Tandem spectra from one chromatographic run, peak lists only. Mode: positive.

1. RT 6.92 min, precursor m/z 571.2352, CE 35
186.2037=722
204.0770=10000
222.1294=948
350.0960=9692
368.0834=1228
391.1979=209
407.1708=906
425.0232=3086
483.0127=255
492.3262=362
505.8679=418
539.3419=257
539.9976=396
541.5176=9604
542.4766=1332
552.9661=2959
561.6926=1467

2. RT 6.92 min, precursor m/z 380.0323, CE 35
311.9416=10000

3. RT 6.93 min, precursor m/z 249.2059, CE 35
101.1350=602
117.1172=1252
172.9747=10000
175.0405=817
191.1436=208
231.0571=1147
239.8459=259

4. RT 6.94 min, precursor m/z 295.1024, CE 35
97.0829=990
127.1018=933
145.0591=1108
154.1128=1808
163.0276=372
165.2092=211
241.1727=638
249.0630=5029
250.1042=6479
258.9361=1960
267.2706=260
277.2292=10000
286.1842=458

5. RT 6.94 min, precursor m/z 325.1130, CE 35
127.1130=436
145.0624=640
162.9827=1058
212.2055=260
222.9950=210
227.1103=213
252.8913=479
259.0114=602
268.1970=10000
269.2019=1992
271.0996=1320
287.9716=327
288.8206=4607
307.0497=1340

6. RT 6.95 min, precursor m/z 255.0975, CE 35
123.0314=10000

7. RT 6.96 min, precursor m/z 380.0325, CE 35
311.9528=10000

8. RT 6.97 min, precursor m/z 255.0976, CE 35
123.0763=10000

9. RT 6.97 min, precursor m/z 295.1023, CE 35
115.1309=310
127.0491=1624
136.1407=297
145.0121=962
154.1848=1910
163.0651=212
199.0914=297
240.8801=663
249.1047=5547
250.1531=7319
258.9098=3684
277.0990=10000
279.1123=257
286.0805=761

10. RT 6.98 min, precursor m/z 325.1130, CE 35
127.0882=496
145.0769=567
162.9436=1040
212.1226=390
222.9592=203
227.0570=483
252.9931=480
258.9865=561
268.1860=10000
269.2233=2384
271.0081=1493
288.2530=791
288.9047=4336
307.0085=3125

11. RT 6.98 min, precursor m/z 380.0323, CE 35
311.9130=10000

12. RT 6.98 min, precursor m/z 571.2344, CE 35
186.0542=341
204.1859=3293
222.0515=445
350.1215=4714
367.9135=582
407.1888=325
424.9634=1149
448.9380=366
483.1576=282
483.8156=366
491.9875=595
505.8203=233
539.9870=416
541.5486=10000
542.5200=2041
548.5838=299
553.0726=1241
561.4822=385
562.2045=537

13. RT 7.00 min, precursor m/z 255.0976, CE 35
123.1042=10000

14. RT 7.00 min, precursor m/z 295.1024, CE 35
115.0889=1788
122.0770=473
127.0968=2103
162.9556=1073
173.9896=327
190.1359=311
199.0673=815
206.1622=400
223.1764=302
231.0653=549
232.2375=299
239.2769=291
240.8411=1738
246.9986=202
249.0522=10000
249.9646=7173
256.9945=210
259.0417=5400
263.3120=357
277.0914=7690
278.0387=328
279.1609=200
285.9885=1725
286.8528=254
288.8178=347

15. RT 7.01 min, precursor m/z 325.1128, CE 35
127.0194=290
145.0074=377
163.0489=504
212.0865=317
227.0973=387
253.1334=266
258.9558=429
268.2104=10000
269.2770=2173
270.9803=811
288.2102=396
288.9369=2681
307.0639=2920

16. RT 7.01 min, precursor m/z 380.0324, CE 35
311.9230=10000

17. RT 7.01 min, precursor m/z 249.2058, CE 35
101.1281=566
115.0901=3350
173.0208=10000
175.1869=475
231.0483=987

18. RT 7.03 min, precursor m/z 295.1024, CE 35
97.0983=535
115.1236=746
127.1348=828
145.1529=306
162.8662=494
172.9798=285
199.1320=391
241.1484=496
248.9974=10000
250.1378=3232
258.9538=2812
277.0912=1824
285.9686=211

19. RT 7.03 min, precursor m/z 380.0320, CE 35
311.9561=10000

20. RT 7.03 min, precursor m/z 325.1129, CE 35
97.0988=351
127.1564=222
145.1119=219
162.9553=484
212.0390=399
213.1101=237
227.1185=227
258.8567=317
268.1909=10000
269.2729=2556
270.9666=542
288.0867=231
288.9253=2253
307.1102=1462

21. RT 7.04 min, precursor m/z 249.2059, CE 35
101.0498=642
115.0405=3735
117.1414=1309
173.0220=10000
175.0223=847
230.9908=879

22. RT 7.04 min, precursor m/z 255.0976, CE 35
123.0953=10000
130.1721=428
156.1677=620
237.1126=675

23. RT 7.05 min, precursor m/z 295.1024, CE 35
97.1024=1313
115.0991=2893
133.1623=243
145.0078=2079
163.0881=1995
175.0097=263
199.1786=252
216.9651=394
223.0473=1744
239.2453=599
240.0105=385
240.9132=3992
249.1831=4185
250.0810=4058
259.0669=10000
262.9774=584
277.1101=2426
286.0176=307

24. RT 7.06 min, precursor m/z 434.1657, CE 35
272.1036=10000

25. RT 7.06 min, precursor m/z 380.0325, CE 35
311.9463=10000

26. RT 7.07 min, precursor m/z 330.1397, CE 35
127.0852=393
145.0187=541
150.1142=258
168.0856=545
258.1747=285
258.9270=1064
277.0072=253
294.9570=10000
312.0606=1940
312.9774=1318

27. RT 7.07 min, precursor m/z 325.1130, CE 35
97.0247=3835
127.1143=266
145.0093=302
163.0204=525
194.8233=302
213.1137=1733
227.1243=508
252.9474=250
259.1099=212
268.1898=10000
269.2707=2303
271.0754=614
288.3176=450
288.9868=2057
307.0184=748

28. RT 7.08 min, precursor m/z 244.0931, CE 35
112.0979=10000

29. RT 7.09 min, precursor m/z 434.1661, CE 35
272.1133=10000

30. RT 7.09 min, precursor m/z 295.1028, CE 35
97.0360=1047
115.1074=3120
127.0185=1184
132.9969=693
143.0449=337
145.1060=1144
145.8599=390
162.9639=3840
173.0440=699
207.2203=1537
208.9100=401
210.9122=395
217.0619=321
222.9204=359
238.0486=636
239.9652=909
241.0005=3542
249.0709=10000
255.2875=416
257.8690=657
258.9813=6694
262.9976=3220
276.0166=1323
277.0992=4219
278.1865=547
279.0715=302
285.7982=2939
287.3527=324

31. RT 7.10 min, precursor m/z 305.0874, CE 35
115.1244=252
138.0204=480
154.9704=385
156.0277=833
157.1354=538
158.0048=504
158.8609=382
175.1164=669
185.2273=234
189.2059=1016
207.1172=243
216.8756=488
219.2267=221
228.1034=1017
241.0877=1050
245.1902=529
257.3104=242
259.1342=7393
262.0890=861
268.2271=267
269.0977=1871
274.9269=639
275.9581=362
286.9474=10000
288.2879=505
290.1435=377
296.3499=529

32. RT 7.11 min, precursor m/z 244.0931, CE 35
112.0767=10000

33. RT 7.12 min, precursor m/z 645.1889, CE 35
245.1291=3657
296.2336=1285
307.0834=920
314.2203=1873
323.0911=1520
354.1811=765
358.2917=10000
401.2897=1453
407.3401=1434
425.9459=981
436.1624=4302
442.2382=1066
443.8388=911
445.2292=6465
455.3678=847
478.9484=1864
483.5028=1042
484.2819=3352
514.3354=1248
516.0333=1254
522.4360=1456
530.3577=1113
541.0897=4434
556.1467=1165
612.5566=2275
613.3810=1008
626.2571=1271
627.2949=6079

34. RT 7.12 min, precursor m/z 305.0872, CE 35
128.1283=238
156.8321=511
158.1376=331
179.0770=430
181.0418=331
229.2300=374
241.0153=1490
245.9554=334
255.7719=400
258.9582=7715
261.2280=572
286.2413=1329
287.1285=10000
296.1295=862

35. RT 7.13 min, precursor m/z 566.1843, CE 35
216.0792=773
225.1158=3433
244.0535=10000
250.1985=1135
268.2146=1113
269.1805=945
272.1646=4490
305.3626=3108
309.8354=2671
328.2263=5884
352.1979=2080
353.1577=2096
363.4210=3818
368.2545=3242
379.0958=657
390.2920=3936
393.0672=1615
404.1633=4851
434.1766=8540
436.2456=3276
447.1992=2013
476.0875=827
479.9925=837
529.7025=1792
530.4516=951
531.4600=4575
548.1520=9844
549.1290=6650

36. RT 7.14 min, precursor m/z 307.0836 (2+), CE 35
130.0325=10000
231.1667=380
242.5808=3020
243.2397=645
261.0417=360
267.0935=235
269.5646=4463
270.2889=344
275.6965=5879
289.1156=304
298.5542=9771
299.1897=980
355.1009=9556
356.1845=1133
380.9308=759
409.1869=1312
466.1537=363
484.0935=6992
485.1591=1046
538.0847=1721

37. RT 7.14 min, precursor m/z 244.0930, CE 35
112.0512=10000

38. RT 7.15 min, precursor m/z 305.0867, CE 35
121.8596=389
153.9905=421
155.0780=416
159.0866=320
175.1635=584
189.1356=1886
205.2121=256
207.2284=2241
210.1609=320
223.1123=608
224.2007=1202
241.1266=4175
242.9774=517
245.3052=1077
247.2012=587
251.1050=389
257.0686=1274
259.0879=10000
260.3079=633
261.2214=1124
268.9818=1432
271.7270=1174
273.0575=238
284.7582=1775
287.0797=6069
287.9828=254
296.1907=1541
298.6770=1526

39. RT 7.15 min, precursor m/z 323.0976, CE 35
97.0155=418
129.9676=244
171.9802=226
177.1730=246
179.1167=693
188.9367=607
191.1872=656
207.0841=1655
214.8646=732
232.9423=2688
239.0873=869
247.0823=1340
248.1686=3208
256.9686=2450
258.2181=392
260.9646=9604
263.0493=207
266.1910=1664
275.0988=414
277.0565=3589
287.1046=1865
288.0860=899
291.0130=1407
299.0170=606
304.8983=10000

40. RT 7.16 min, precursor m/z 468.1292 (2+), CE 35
307.0886=10000
450.1361=483
613.1802=1205

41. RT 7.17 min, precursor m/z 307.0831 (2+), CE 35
130.1014=9614
131.1181=335
231.1336=316
235.1645=315
242.7003=3152
261.0064=328
269.6469=3125
275.5504=5347
276.2143=884
289.2056=309
298.5144=8667
299.2097=1412
355.0646=10000
356.0755=641
381.1484=729
409.0529=1467
466.2424=429
484.0732=6729
485.0410=1017
538.1324=1688
539.2468=218

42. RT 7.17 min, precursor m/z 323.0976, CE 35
130.1019=444
189.0585=283
199.0772=294
220.9380=442
226.0912=431
233.0420=4587
234.9954=503
247.8159=276
249.2603=984
257.0727=1205
261.0029=10000
276.9810=2668
279.0167=313
286.8770=2452
295.1904=648
305.0042=9341
308.0278=294
314.8482=381

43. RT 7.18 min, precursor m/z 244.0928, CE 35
112.0452=10000

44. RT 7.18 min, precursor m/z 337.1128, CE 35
127.1600=1687
144.9973=1038
147.0099=314
156.8413=237
174.9182=1600
177.1364=328
192.9509=2089
216.8972=1059
229.1092=462
247.0418=1793
249.1341=534
254.8851=412
270.3265=600
272.9700=1323
282.9297=598
286.1494=242
291.0185=2061
300.8836=2805
319.0799=10000
320.2839=218
327.7465=1306
328.7133=244

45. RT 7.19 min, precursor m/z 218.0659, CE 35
115.0736=500
130.1479=477
140.1098=206
154.1082=6421
158.1313=491
159.1948=514
168.1119=203
169.9929=215
172.2182=7124
182.1653=2734
190.0463=3411
199.0129=271
200.1008=10000
201.0336=1526

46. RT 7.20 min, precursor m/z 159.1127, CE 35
71.0678=326
72.0750=237
77.0943=243
99.0846=349
114.1350=226
116.0636=326
117.0225=1801
117.9760=232
127.0996=453
131.0736=1838
141.0890=10000
143.8797=225

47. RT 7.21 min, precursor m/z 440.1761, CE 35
157.1699=435
171.1659=207
205.0880=378
223.0293=450
240.7753=461
268.9868=2103
278.8861=1401
286.9586=5166
304.9912=6523
311.1593=1174
365.2075=525
375.8096=396
394.4537=245
396.1021=521
422.1364=10000
430.7693=663
431.7302=338

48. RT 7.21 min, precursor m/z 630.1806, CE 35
205.0922=636
279.8102=415
286.9594=467
292.3413=373
305.0478=2695
306.9958=1417
308.1510=1048
323.8314=472
383.0825=347
392.2819=639
439.1389=416
440.4465=514
451.0606=1103
460.9214=822
480.2816=375
483.8065=2350
494.4359=621
501.4062=445
534.5108=1183
565.8755=2175
571.3270=1470
586.1311=594
608.6122=737
612.1434=2949
613.0252=10000
614.1463=6152
615.2843=1969
617.9590=1759

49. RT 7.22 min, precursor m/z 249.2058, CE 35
101.0289=627
115.1337=3093
117.0767=1589
173.0944=10000
175.1590=578
189.1466=257
231.0217=1250

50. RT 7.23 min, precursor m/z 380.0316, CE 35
311.0052=270
311.9561=10000

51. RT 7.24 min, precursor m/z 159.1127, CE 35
72.0290=301
99.1221=268
106.9798=359
113.0754=216
114.0956=236
115.0477=1038
117.0212=974
118.0888=401
126.9962=273
131.1591=2026
138.9188=474
141.0538=10000
144.0401=345

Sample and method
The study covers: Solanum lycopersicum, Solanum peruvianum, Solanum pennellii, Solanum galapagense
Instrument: LTQ-FT (Thermo Fisher Scientific)
This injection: cultivar: LA1408; tissue: fruit; organism: Solanum galapagense
Title: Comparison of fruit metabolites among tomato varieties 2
